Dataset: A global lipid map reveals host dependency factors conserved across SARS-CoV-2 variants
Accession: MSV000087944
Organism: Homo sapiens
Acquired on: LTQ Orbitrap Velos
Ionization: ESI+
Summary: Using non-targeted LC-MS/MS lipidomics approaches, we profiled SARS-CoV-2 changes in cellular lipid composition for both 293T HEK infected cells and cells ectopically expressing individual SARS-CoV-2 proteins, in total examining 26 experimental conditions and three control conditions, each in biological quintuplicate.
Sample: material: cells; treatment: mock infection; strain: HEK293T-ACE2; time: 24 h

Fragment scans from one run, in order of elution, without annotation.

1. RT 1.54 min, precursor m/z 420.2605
<mass_to_charge>111.0828 113.0704 123.0214 127.0386 157.1341 179.1479 230.2151 251.1065 292.0122 294.2558 296.1460 307.0966 321.3313 325.0959 330.3255 333.3448 339.1715 357.1257 359.3255 360.2876 362.2379 374.0754 375.2469 376.4570 385.3227 401.3740 402.2939 403.3170</mass_to_charge>
<height>5.5 7.9 6.9 10.4 5.9 5.7 10.7 12.8 7.2 6.5 5.5 6.5 7.0 6.0 5.5 7.4 15.0 25.8 10.6 16.3 13.5 15.8 15.3 13.0 11.5 22.6 100.0 41.6</height>

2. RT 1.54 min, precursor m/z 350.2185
<mass_to_charge>115.0942 123.0810 125.1674 133.1046 137.0959 143.0890 158.9149 164.9299 171.1207 180.1013 218.1584 332.2239 332.2607</mass_to_charge>
<height>7.5 3.8 2.7 8.6 3.0 11.3 3.4 3.0 100.0 3.5 5.5 7.6 3.1</height>

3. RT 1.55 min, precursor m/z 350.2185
<mass_to_charge>111.1415 115.0609 143.1040 171.1502 178.1495 182.1249 187.0735 189.2200 196.0364 218.1391 220.2078 232.2253 251.1667 254.2064 272.1157 276.2281 290.2177 291.3042 292.2036 293.2587 304.3030 308.2547 314.1945 315.2464 322.3037 331.3320 332.2289 333.2246</mass_to_charge>
<height>3.8 3.8 3.9 71.8 4.5 4.1 4.0 4.5 4.8 64.7 5.8 3.6 4.9 3.7 4.8 9.4 13.8 6.0 5.6 3.7 4.3 4.2 9.8 9.1 5.6 7.0 100.0 21.7</height>

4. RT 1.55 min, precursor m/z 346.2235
<mass_to_charge>109.1364 123.1450 125.1441 141.1394 156.1903 159.1039 169.1309 179.0432 197.1737 198.0697 199.0397 211.0634 223.0450 234.2149 265.1631 268.9361 271.2882 272.3308 283.2703 286.0193 286.9964 288.3147 301.0909 304.2380 310.3485 311.2518 328.1508 329.2079</mass_to_charge>
<height>7.9 8.7 13.5 10.5 6.6 6.0 11.0 10.9 6.0 7.2 6.4 6.9 6.9 6.1 10.2 9.6 6.0 14.7 28.5 31.7 9.2 9.9 67.8 6.1 15.8 18.2 97.8 100.0</height>

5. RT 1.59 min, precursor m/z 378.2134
<mass_to_charge>95.0341 97.1158 101.1284 111.0939 113.1060 115.1406 122.9970 125.1208 141.0489 155.0133 183.0703 189.2128 248.1891 278.3026 290.0726 297.2214 301.2242 304.2349 305.1095 318.1865 333.2732 334.2623 336.3904 342.3584 343.2451 350.2928 360.2403 361.2101</mass_to_charge>
<height>4.9 11.8 6.7 8.3 5.2 8.4 18.8 6.6 15.2 8.4 7.5 4.7 8.6 5.1 9.1 6.9 5.2 6.2 5.3 20.8 7.3 6.1 6.2 5.5 8.1 4.7 100.0 16.2</height>

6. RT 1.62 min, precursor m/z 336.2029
<mass_to_charge>94.9920 97.0336 101.1351 115.0726 121.1124 123.1428 157.0583 164.2058 169.1263 180.1051 204.1198 206.1619 222.1312 248.1989 259.1156 260.3278 272.3227 276.2209 277.1259 278.1208 279.1767 290.2593 292.1827 295.1649 300.2143 317.2471 318.2140 319.2388</mass_to_charge>
<height>5.6 5.7 5.3 6.9 7.2 28.8 6.7 8.3 5.9 4.6 5.4 5.8 7.2 9.2 5.3 7.1 7.3 18.8 5.6 5.1 4.8 18.1 8.7 5.1 18.0 5.2 100.0 31.9</height>

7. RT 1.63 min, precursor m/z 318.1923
<mass_to_charge>95.1233 99.0031 109.1329 113.0400 115.0891 123.1648 129.1182 137.1147 141.1855 151.1908 157.1266 164.2065 167.1303 169.0650 181.1971 194.2079 203.1466 238.1058 241.1261 255.0619 258.1745 260.0804 273.2136 282.1875 283.1887 290.2587 300.2851 301.1175</mass_to_charge>
<height>10.7 12.9 14.0 26.1 13.1 13.3 4.8 10.1 7.2 8.9 7.5 11.7 9.8 6.5 6.1 5.0 9.1 6.5 19.6 21.5 24.9 10.3 15.5 8.1 22.4 11.1 91.1 100.0</height>

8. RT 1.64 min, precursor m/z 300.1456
<mass_to_charge>96.0587 110.1175 114.0851 137.0813 139.1340 155.1126 156.1274 168.0318 169.1312 170.0758 184.0750 187.1447 195.1855 212.1262 214.0530 215.1694 223.0454 237.2397 240.0664 243.1771 246.1781 254.2885 255.2157 256.1423 258.3103 281.2355 282.1538 283.2589</mass_to_charge>
<height>4.2 4.7 5.9 6.9 3.9 5.9 5.3 8.0 4.8 7.3 5.5 6.8 6.4 19.9 4.3 3.8 10.2 6.4 13.9 6.5 4.5 11.4 42.1 6.7 10.4 4.6 100.0 66.7</height>

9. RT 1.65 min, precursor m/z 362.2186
<mass_to_charge>99.0463 101.0882 111.1327 113.0700 123.0638 127.0314 135.1050 167.1806 171.1396 180.9923 192.0148 201.1263 232.2296 250.1436 263.1708 281.0294 298.9930 302.3556 303.2114 305.2846 316.2609 317.2790 321.0643 326.2498 327.2583 343.1640 344.2588 345.1434</mass_to_charge>
<height>5.0 8.7 5.3 10.4 5.0 5.0 6.7 5.8 7.0 8.1 5.2 7.7 13.3 7.5 5.9 6.9 16.7 20.4 7.4 7.1 5.0 20.1 9.1 12.7 10.5 12.4 100.0 50.2</height>

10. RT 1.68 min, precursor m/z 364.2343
<mass_to_charge>97.1116 99.0854 113.1240 123.0689 137.1302 143.0541 157.1305 169.1555 175.1604 233.0906 234.2492 251.0280 251.9976 264.1620 277.2239 301.1041 303.1465 304.2474 305.3619 306.2354 318.3031 319.3242 322.2364 328.3442 329.3199 345.3100 346.2357 347.2313</mass_to_charge>
<height>7.0 6.6 8.4 16.7 6.9 8.3 5.3 24.1 6.9 5.8 8.3 24.0 6.1 5.3 5.4 14.8 7.5 20.4 11.0 11.5 7.5 6.8 6.5 7.3 7.6 20.9 100.0 28.4</height>

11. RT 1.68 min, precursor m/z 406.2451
<mass_to_charge>115.0193 123.1195 125.1348 149.0739 153.1313 155.2027 157.1611 171.1288 191.1395 276.1487 280.0397 318.3165 319.2944 320.3442 325.2833 332.3110 334.2898 343.2389 346.1628 347.2509 361.4287 370.4284 371.2256 374.2307 378.4259 387.3569 388.2821 389.2996</mass_to_charge>
<height>7.5 11.8 4.2 8.5 5.1 4.2 9.0 4.3 4.3 19.6 4.8 5.8 4.2 6.5 5.0 6.2 4.2 14.7 20.9 8.2 7.4 18.4 8.3 5.2 5.1 16.3 100.0 32.5</height>

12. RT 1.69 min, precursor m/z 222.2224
<mass_to_charge>170.9256 180.1026 180.1756 204.1033 204.1395 222.2226</mass_to_charge>
<height>0.6 0.7 1.5 0.7 2.0 100.0</height>

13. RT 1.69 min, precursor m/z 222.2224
<mass_to_charge>111.0826 123.1014 125.0014 126.0009 137.1827 150.0534 151.1206 152.1911 162.1050 164.1702 165.1836 172.1721 176.2171 178.1115 179.1488 186.1615 187.0818 194.0890 204.0692 205.1637</mass_to_charge>
<height>6.7 8.8 9.3 4.0 7.6 3.7 13.4 12.3 14.9 19.3 4.1 3.3 17.1 5.3 8.2 5.1 2.1 10.4 100.0 39.0</height>

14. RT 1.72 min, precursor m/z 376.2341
<mass_to_charge>97.1292 110.9586 152.9997 169.1260 178.0936 179.1461 188.1370 195.1238 222.2789 229.1168 232.1580 241.1924 246.2410 272.2600 299.0852 313.1365 315.0406 316.2563 317.0642 318.1684 320.3655 330.0600 331.1985 332.1676 334.1865 340.3094 358.1923 359.1619</mass_to_charge>
<height>12.5 6.9 6.7 14.6 5.7 7.1 7.1 9.0 6.3 7.4 7.2 6.2 12.6 5.7 16.3 18.8 6.4 17.3 7.1 7.2 6.6 5.9 25.0 7.1 9.6 8.8 100.0 36.0</height>

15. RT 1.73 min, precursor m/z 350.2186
<mass_to_charge>92.9007 106.0527 115.0940 133.1050 135.0841 138.0922 138.1358 139.9967 143.0898 171.1206 188.2340 190.1133 218.1578 268.8951 311.8795 312.9706 332.1888 332.2236 332.2600</mass_to_charge>
<height>3.9 2.7 9.5 11.9 6.7 3.1 3.4 3.4 8.9 100.0 3.8 3.1 9.3 3.3 3.1 3.5 5.0 10.9 5.1</height>

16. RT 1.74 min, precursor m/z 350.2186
<mass_to_charge>111.1266 117.1072 143.0951 144.1371 171.0580 215.9524 218.0917 219.1767 250.1386 251.2740 261.2717 262.3241 268.8974 276.1432 287.2351 288.2803 290.1420 291.1452 292.2650 304.2925 305.1732 306.3828 308.2322 309.0884 314.1722 322.1147 332.2352 333.1572</mass_to_charge>
<height>3.9 4.6 6.5 4.6 66.7 8.3 70.8 4.4 6.7 5.7 3.4 5.0 4.0 8.8 4.7 6.4 20.9 4.0 6.0 5.0 3.8 3.6 7.2 3.8 6.1 3.3 100.0 17.3</height>

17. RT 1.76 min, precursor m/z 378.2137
<mass_to_charge>97.1244 98.9863 101.1413 115.0791 123.0549 138.1007 141.0674 153.1678 157.0536 169.0380 181.0493 183.0548 248.1873 265.1322 276.2565 279.1894 290.2418 294.2436 297.0934 315.2354 318.2741 320.2375 333.2786 342.2266 343.1410 350.1885 360.2989 361.3620</mass_to_charge>
<height>11.0 8.9 8.9 12.1 9.3 8.1 8.9 6.1 6.6 7.6 4.8 14.8 8.0 4.9 5.4 7.9 7.9 4.9 5.9 6.1 19.4 12.4 8.4 15.1 10.7 5.0 100.0 7.7</height>

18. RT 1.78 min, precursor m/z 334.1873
<mass_to_charge>97.0317 99.0659 101.0639 108.9531 111.0975 113.1013 115.0768 121.1217 127.0958 138.9661 140.9926 149.1132 150.0634 155.0252 167.1347 169.1257 171.0929 178.1310 187.0679 274.1929 275.0639 276.2189 288.1526 289.1624 290.2233 298.1931 316.1710 317.2127</mass_to_charge>
<height>21.4 11.7 34.2 16.9 17.8 19.0 8.8 11.8 9.5 12.0 10.7 19.4 8.8 10.9 14.8 22.9 14.3 10.6 9.4 16.0 9.7 14.7 8.7 23.1 10.0 12.4 100.0 59.8</height>

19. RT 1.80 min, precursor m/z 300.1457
<mass_to_charge>113.0895 123.0913 151.1023 152.1147 156.2034 168.2021 173.2037 179.0471 185.1779 195.1531 199.1960 200.2407 210.2515 211.1654 212.1683 225.1299 236.2896 239.9613 241.0122 254.1512 255.2368 258.1543 264.2393 265.1304 266.2296 272.1111 282.1474 283.0771</mass_to_charge>
<height>3.3 8.1 3.5 6.8 3.1 14.7 4.5 8.4 6.1 5.0 4.3 4.5 5.2 3.6 6.4 3.8 8.7 28.9 3.2 4.0 34.1 8.3 11.7 7.2 5.7 5.2 100.0 42.8</height>

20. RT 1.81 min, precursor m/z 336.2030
<mass_to_charge>115.1389 122.1245 123.1425 126.1649 155.1245 164.2137 183.1690 190.1923 197.1486 204.1298 205.1466 220.1502 222.2636 243.0979 248.2518 249.3013 251.1215 260.3042 262.2228 263.1178 276.2042 277.1555 278.2723 294.2836 295.2018 301.2368 318.2192 319.2090</mass_to_charge>
<height>5.2 3.7 17.2 3.3 4.0 9.9 4.0 5.0 5.6 7.7 4.1 3.4 7.4 6.8 3.9 3.1 4.8 4.0 8.9 4.4 8.5 6.6 8.9 4.2 3.1 5.6 100.0 17.5</height>

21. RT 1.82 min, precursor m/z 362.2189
<mass_to_charge>109.1375 111.1490 113.0796 123.1344 171.1196 197.0318 209.1587 219.2584 232.2405 251.0183 259.0039 273.1296 275.2930 281.2413 285.1173 290.0526 298.9106 301.0776 302.1606 303.2184 316.2658 317.2925 320.1447 332.2685 334.2305 343.2792 344.1679 345.1268</mass_to_charge>
<height>9.2 15.1 10.7 9.1 8.4 6.9 8.3 6.9 7.7 12.1 6.5 8.2 7.2 11.1 8.0 7.4 37.1 9.0 15.9 13.1 11.4 31.2 17.2 8.0 6.9 19.3 100.0 48.6</height>

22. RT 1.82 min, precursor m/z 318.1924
<mass_to_charge>97.1160 99.0934 109.1312 121.0325 123.0946 125.0976 157.1715 164.0359 178.1127 183.0581 187.1240 189.2354 195.1087 199.1641 205.2077 229.0533 236.0635 237.1408 243.0177 255.0619 259.2747 260.2498 272.2969 273.1330 283.1832 290.1224 300.1933 301.0833</mass_to_charge>
<height>8.9 14.6 9.7 8.9 17.6 8.4 12.2 16.7 12.1 12.1 8.6 9.4 8.8 7.3 8.7 8.2 7.6 8.5 9.0 11.9 14.2 9.6 8.6 24.7 24.0 7.7 83.4 100.0</height>

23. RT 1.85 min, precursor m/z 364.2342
<mass_to_charge>99.0773 101.1084 109.1237 113.1047 115.0989 123.0231 125.0684 142.9042 169.1562 178.1292 201.1743 251.1042 264.1051 267.2518 276.2226 300.9326 304.2495 306.1255 307.1512 318.2146 319.2905 320.1442 322.2202 328.3187 329.2300 345.2280 346.2355 347.0815</mass_to_charge>
<height>5.8 6.5 7.2 8.9 11.7 18.1 7.5 5.5 9.3 5.8 7.4 18.0 6.2 6.0 7.4 11.6 18.1 13.8 5.9 10.2 14.3 6.4 6.1 8.1 6.2 19.0 100.0 21.0</height>

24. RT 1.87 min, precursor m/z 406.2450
<mass_to_charge>97.1027 111.0092 115.1361 153.0763 171.1484 178.1969 179.1582 202.1401 204.2428 225.1189 262.2281 276.1484 306.1432 307.2756 319.3529 325.3262 332.1304 333.3513 343.2105 344.4216 346.3000 348.1936 360.3112 361.3611 370.3576 371.2222 388.2505 389.1954</mass_to_charge>
<height>4.4 4.9 3.8 6.7 4.1 4.2 6.4 4.1 4.2 4.6 3.8 16.7 4.5 9.5 10.1 4.5 8.1 4.1 16.0 7.0 21.5 9.2 7.5 6.5 6.5 8.6 100.0 22.4</height>

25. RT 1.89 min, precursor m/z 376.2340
<mass_to_charge>97.1332 111.0706 113.1403 121.0639 123.1467 141.0944 165.2000 169.1522 171.2063 181.1978 185.1421 195.1178 213.2612 222.1646 246.2678 260.1931 262.1285 277.2312 281.1936 289.2645 313.1711 316.2233 318.6728 331.2892 332.2831 342.2778 358.2647 359.2855</mass_to_charge>
<height>7.1 7.9 6.4 7.1 14.4 12.2 7.2 17.3 7.1 7.8 7.3 9.0 8.0 6.9 8.0 5.7 5.9 11.6 5.1 6.8 18.9 14.8 5.3 31.6 5.4 7.2 100.0 42.5</height>

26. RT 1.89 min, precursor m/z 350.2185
<mass_to_charge>115.0937 117.0731 120.0745 121.0892 132.1559 133.1042 134.1687 137.1076 143.0891 170.9669 171.1206 218.1574 220.2189 236.1706 242.8525 252.1289 286.7520 332.1872 332.2221 332.2611</mass_to_charge>
<height>6.9 3.9 2.9 2.7 3.3 10.4 2.9 3.4 12.7 3.0 100.0 5.8 2.9 3.1 3.2 3.0 3.0 7.2 11.0 9.0</height>

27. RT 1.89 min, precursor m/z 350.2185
<mass_to_charge>99.0663 109.1437 111.1447 125.0710 142.9964 157.0480 171.0483 196.1433 197.1395 218.1545 220.1906 236.0696 238.2721 261.0251 262.2715 276.3033 287.1752 290.2126 292.2046 293.1869 304.3307 307.2985 308.2871 314.3806 315.2584 322.3867 332.1780 333.1827</mass_to_charge>
<height>3.1 5.0 4.0 2.9 3.7 3.2 61.6 3.9 2.9 51.5 4.2 4.3 3.8 3.4 9.6 10.1 3.2 13.7 6.2 5.9 5.0 3.0 3.9 5.4 4.1 6.8 100.0 11.6</height>

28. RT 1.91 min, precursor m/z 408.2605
<mass_to_charge>99.1215 101.1355 109.1135 111.1173 121.0217 123.1428 130.9740 137.1722 141.1152 154.1444 278.3032 295.1718 319.3132 320.3851 344.6788 345.3936 346.3128 347.1246 348.2990 349.1709 350.2235 351.2723 363.3584 372.3811 373.2622 376.3123 390.2036 391.1809</mass_to_charge>
<height>6.1 3.6 3.2 6.0 3.4 8.9 4.4 4.3 5.3 4.0 7.7 6.0 4.3 5.2 4.8 8.9 5.9 3.3 12.1 5.1 6.9 5.0 3.9 8.0 4.7 4.4 100.0 23.0</height>

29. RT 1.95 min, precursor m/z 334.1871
<mass_to_charge>97.1019 99.0610 109.1102 111.1360 113.0766 123.1065 131.0352 139.1155 149.0334 153.1048 165.0885 169.1894 171.0048 183.0368 190.1408 204.0567 217.2164 218.1911 221.1159 271.1773 274.2310 276.2971 287.7991 289.0555 290.1998 299.1358 316.1810 317.0985</mass_to_charge>
<height>22.4 11.4 6.9 6.9 37.7 10.4 7.4 13.3 16.2 7.2 6.9 9.8 27.4 8.6 7.1 18.1 7.7 7.1 8.0 14.3 59.0 12.1 7.2 12.2 16.5 13.5 100.0 39.8</height>

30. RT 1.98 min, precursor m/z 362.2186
<mass_to_charge>111.1420 113.0918 137.0627 138.9819 141.0285 153.1130 185.1613 232.1743 237.1369 249.0403 258.2653 275.2764 285.1503 288.2398 297.7943 299.2361 302.2104 303.1566 304.2928 305.3401 316.2032 317.1590 318.2367 320.3424 326.3709 327.2066 344.2401 345.1314</mass_to_charge>
<height>8.7 7.2 7.3 9.8 16.9 7.1 9.5 10.7 6.7 7.3 6.8 7.6 10.2 7.6 7.6 23.2 15.2 11.2 8.7 7.2 6.9 29.1 12.2 15.6 17.3 16.1 100.0 73.5</height>

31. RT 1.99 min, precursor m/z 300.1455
<mass_to_charge>95.1170 100.0893 113.1438 123.0381 127.9078 138.0550 140.1602 152.0794 153.1187 168.1347 171.1326 181.1354 191.1627 209.2497 216.1425 226.0909 237.0490 238.0165 240.2055 242.1983 243.1974 254.2281 255.2739 258.0553 264.1544 265.2083 282.1258 283.1139</mass_to_charge>
<height>5.0 5.8 4.9 8.5 6.8 6.0 4.2 6.9 7.0 7.7 7.6 10.1 5.4 7.5 6.9 6.6 10.8 6.8 15.1 7.6 5.5 22.3 46.1 12.9 8.7 15.5 100.0 66.8</height>

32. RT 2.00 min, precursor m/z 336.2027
<mass_to_charge>97.1332 99.0632 101.0556 109.1492 115.0927 123.0454 137.1177 138.0458 139.1560 162.1460 165.1360 169.1461 179.1306 197.0376 201.1401 204.2241 208.1292 222.2282 275.1505 276.1878 277.1738 278.2001 279.1925 290.1992 294.2191 300.1968 318.1655 319.0818</mass_to_charge>
<height>4.8 4.2 5.6 4.1 5.7 14.3 7.7 5.1 6.5 7.5 5.4 6.9 5.3 4.9 4.2 6.5 7.5 11.3 5.7 19.7 5.8 15.1 7.2 10.9 7.6 9.0 100.0 17.5</height>

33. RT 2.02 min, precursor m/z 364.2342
<mass_to_charge>97.1087 99.0726 115.0475 123.0579 125.0621 138.9037 153.1849 165.1849 169.0549 183.0830 187.2152 246.2920 248.0939 251.1616 275.3185 277.2024 290.0244 301.1368 303.3203 304.2188 305.1146 306.3234 307.3249 318.1559 328.2933 345.2166 346.2211 347.1942</mass_to_charge>
<height>10.8 7.0 17.6 29.2 5.3 6.0 7.8 8.5 12.1 5.4 5.8 5.6 5.5 16.7 6.2 6.1 8.5 17.7 6.4 22.4 9.6 9.4 6.2 8.3 7.2 22.4 100.0 23.0</height>

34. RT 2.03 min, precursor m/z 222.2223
<mass_to_charge>180.1021 180.1747 204.1022 204.1379 222.2225</mass_to_charge>
<height>0.7 1.2 0.6 1.4 100.0</height>

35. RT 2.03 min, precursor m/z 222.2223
<mass_to_charge>110.0198 111.9294 122.1125 126.0806 133.0156 136.1081 148.1463 152.9982 164.0697 166.0506 168.1295 176.0831 180.1944 194.2085 204.0796 205.2106 207.0938</mass_to_charge>
<height>3.6 3.3 4.2 2.5 2.8 2.1 3.4 3.3 17.3 2.5 2.2 10.0 9.7 7.9 100.0 18.4 3.6</height>

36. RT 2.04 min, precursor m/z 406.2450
<mass_to_charge>98.9751 113.1328 123.0834 149.0104 179.1957 187.1999 241.2153 252.1583 276.2041 278.2523 301.1111 319.3815 325.1764 328.2460 332.2850 343.2470 346.1675 347.2294 348.2785 349.3391 355.1645 360.4334 361.4081 362.2836 364.3763 370.1037 388.2916 389.3558</mass_to_charge>
<height>8.5 5.8 5.8 6.5 6.4 8.4 5.2 10.6 12.5 5.6 5.0 5.5 8.1 8.4 7.7 11.1 25.9 7.7 10.0 5.1 5.0 12.2 12.5 9.6 10.4 12.2 100.0 28.6</height>

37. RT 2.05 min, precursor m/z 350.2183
<mass_to_charge>103.0578 115.0942 115.8995 123.0810 133.1049 135.0836 143.0892 149.0420 161.1942 171.1206 180.8898 204.1427 206.1211 218.1584 239.1230 290.1752 332.1868 332.2233 332.2606</mass_to_charge>
<height>2.9 10.6 2.5 5.2 11.1 6.0 9.3 2.8 2.6 100.0 2.8 2.9 3.1 6.9 3.0 4.5 7.5 3.7 6.9</height>

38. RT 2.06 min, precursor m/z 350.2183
<mass_to_charge>99.0849 113.1166 137.1485 143.0863 157.1002 171.1211 182.0820 218.2090 220.2188 221.2003 234.2809 236.2563 251.2053 262.2230 272.1753 276.1555 288.2050 289.2036 290.2569 292.1965 304.2410 305.2177 307.2194 314.2866 315.1807 331.3370 332.2442 333.2387</mass_to_charge>
<height>6.1 4.4 4.4 4.6 6.1 98.9 4.3 100.0 8.1 6.0 4.3 5.0 7.0 4.5 7.3 13.5 4.7 4.5 13.8 7.6 6.4 4.8 8.1 4.6 6.3 12.3 88.1 21.3</height>

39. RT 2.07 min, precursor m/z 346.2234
<mass_to_charge>97.1182 123.1201 138.1123 164.1801 165.1026 182.9998 192.1319 196.1792 197.1798 216.1940 217.2335 241.1425 258.1642 265.1807 269.0216 272.1147 283.2344 286.1744 287.1148 288.1803 301.1588 310.2956 311.1660 314.1608 327.3476 328.2430 329.2194 330.1385</mass_to_charge>
<height>12.3 10.6 9.0 8.1 11.6 12.5 10.0 11.9 8.1 9.4 9.5 9.2 15.7 9.3 8.5 15.2 54.3 21.0 15.2 20.1 40.9 12.9 29.6 9.6 10.8 100.0 73.0 8.1</height>

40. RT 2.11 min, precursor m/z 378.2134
<mass_to_charge>97.1295 98.9119 101.1091 115.0555 123.0823 137.1603 142.0991 152.1043 152.9859 157.0195 169.1760 183.0998 201.1009 248.1604 265.2284 290.1867 315.1040 318.1502 321.1905 324.2278 332.1987 333.1617 334.1823 342.3507 343.2688 350.1821 360.1916 361.2543</mass_to_charge>
<height>14.3 9.6 6.5 9.1 18.1 7.6 4.5 4.8 4.8 10.3 7.1 7.5 4.8 11.2 5.4 11.3 19.9 24.7 5.2 5.1 10.5 6.9 5.3 13.4 8.2 6.0 100.0 14.6</height>

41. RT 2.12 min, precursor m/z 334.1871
<mass_to_charge>97.1101 101.0619 109.1054 111.1247 113.0684 115.1301 123.0593 125.0798 139.1249 149.1437 167.1148 169.1077 171.0793 183.1170 187.0849 204.2089 248.1404 271.1794 273.2276 274.1547 276.2728 289.1615 298.3162 299.1570 306.1668 316.2337 317.2538 317.9926</mass_to_charge>
<height>16.9 19.6 10.0 8.7 16.1 14.5 8.4 6.0 5.5 13.1 4.9 11.6 9.9 5.5 7.0 7.6 5.0 10.7 11.7 27.5 7.1 8.8 7.6 9.5 7.1 100.0 22.4 6.4</height>

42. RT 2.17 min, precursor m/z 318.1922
<mass_to_charge>99.0421 113.0714 123.1553 125.1356 150.9918 153.0208 157.0081 164.1855 169.1432 186.9926 188.1532 192.1711 197.9368 221.1603 223.1817 230.1926 232.2237 244.1653 254.8587 258.2637 260.2644 273.2623 277.0522 282.2725 283.1869 299.2728 300.1803 301.0899</mass_to_charge>
<height>12.4 24.3 22.8 10.7 9.4 8.4 28.2 11.0 24.9 8.0 10.1 8.3 13.4 18.7 11.4 13.0 12.4 10.8 28.9 29.3 22.3 24.9 8.5 7.8 13.2 15.5 83.7 100.0</height>

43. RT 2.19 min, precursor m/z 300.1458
<mass_to_charge>99.1130 114.1478 123.0947 138.0236 167.1805 168.1593 186.1640 190.1266 193.9927 203.2409 210.1825 212.1480 214.1724 236.2524 237.1584 240.1430 241.0560 242.1143 243.0926 255.0700 256.1270 258.2515 264.2396 265.2310 267.9429 272.2754 282.1278 283.0935</mass_to_charge>
<height>4.9 4.5 5.6 4.1 3.6 3.8 9.6 4.8 4.2 3.5 4.4 15.3 5.1 4.8 4.6 20.4 10.9 6.1 4.0 15.7 6.4 5.3 4.4 17.3 5.1 5.7 100.0 46.2</height>

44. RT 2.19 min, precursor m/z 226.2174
<mass_to_charge>72.0701 100.0947 107.1228 122.0526 123.1028 124.1549 136.1096 137.1423 138.1799 140.0087 141.1395 150.0516 152.1534 154.1512 155.0922 156.1321 164.1638 166.1916 167.0392 168.0995 180.1277 181.1906 184.1301 191.1613 193.1663 194.2339 208.1100 209.1540</mass_to_charge>
<height>26.4 39.7 4.5 25.7 13.6 5.2 37.5 12.5 42.1 8.7 20.1 60.6 41.3 24.6 25.0 7.9 9.8 60.0 17.4 5.9 14.8 7.6 6.5 4.5 37.6 23.6 100.0 67.0</height>

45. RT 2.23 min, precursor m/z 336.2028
<mass_to_charge>115.0772 122.9341 141.1111 164.1622 170.9073 179.2157 190.1998 204.1649 217.2532 222.1957 237.2730 239.1646 258.2487 262.1227 266.2173 273.1461 274.2520 275.1619 276.1880 277.2744 278.1987 290.2644 292.2257 294.2641 300.1862 301.1108 318.1165 319.0854</mass_to_charge>
<height>5.1 14.8 3.9 14.6 6.3 5.8 3.7 4.8 4.9 10.3 4.1 3.8 4.0 10.7 4.3 7.7 6.7 11.2 18.4 4.2 13.1 8.6 5.3 12.8 13.5 9.7 100.0 26.5</height>

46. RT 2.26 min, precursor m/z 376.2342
<mass_to_charge>113.0617 123.1473 169.0620 177.0574 271.1818 284.9358 288.2062 295.1414 296.0334 299.0996 313.2236 314.3726 315.2558 316.1247 330.2307 331.1940 332.3870 334.3464 340.2972 341.2945 344.1915 348.3379 353.0710 358.1720 359.1889 360.0952 367.1430 367.8356</mass_to_charge>
<height>13.9 6.6 14.8 7.2 9.5 5.5 6.6 7.1 9.9 6.9 22.9 18.4 47.1 12.6 13.9 30.4 5.9 6.4 6.8 6.3 6.4 11.4 11.2 100.0 29.9 6.0 12.0 8.6</height>

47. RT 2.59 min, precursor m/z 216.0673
<mass_to_charge>111.0821 128.0012 128.9896 134.1138 140.0373 154.0347 155.0970 169.1553 172.0901 176.1052 188.0988 198.0813</mass_to_charge>
<height>20.0 100.0 2.2 5.3 4.2 31.1 3.2 3.4 5.3 4.0 6.8 12.3</height>

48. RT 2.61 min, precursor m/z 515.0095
<mass_to_charge>104.9926 186.9960 268.9994</mass_to_charge>
<height>29.8 100.0 56.3</height>

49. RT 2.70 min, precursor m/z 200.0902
<mass_to_charge>62.9375 112.0613 123.1181 126.0660 139.1201 155.1381 156.1794 171.1485 182.1846 183.1404</mass_to_charge>
<height>5.1 18.5 51.0 35.4 30.8 28.8 33.9 25.7 100.0 72.3</height>

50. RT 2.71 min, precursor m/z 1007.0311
<mass_to_charge>514.9333 678.9080 759.9592 760.9472 840.4544 842.1058 843.0124 924.1542 924.9811</mass_to_charge>
<height>3.6 13.9 2.5 7.2 2.3 50.9 100.0 14.6 20.7</height>

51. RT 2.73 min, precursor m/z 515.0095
<mass_to_charge>104.9927 186.9962 268.9996</mass_to_charge>
<height>29.2 100.0 56.4</height>
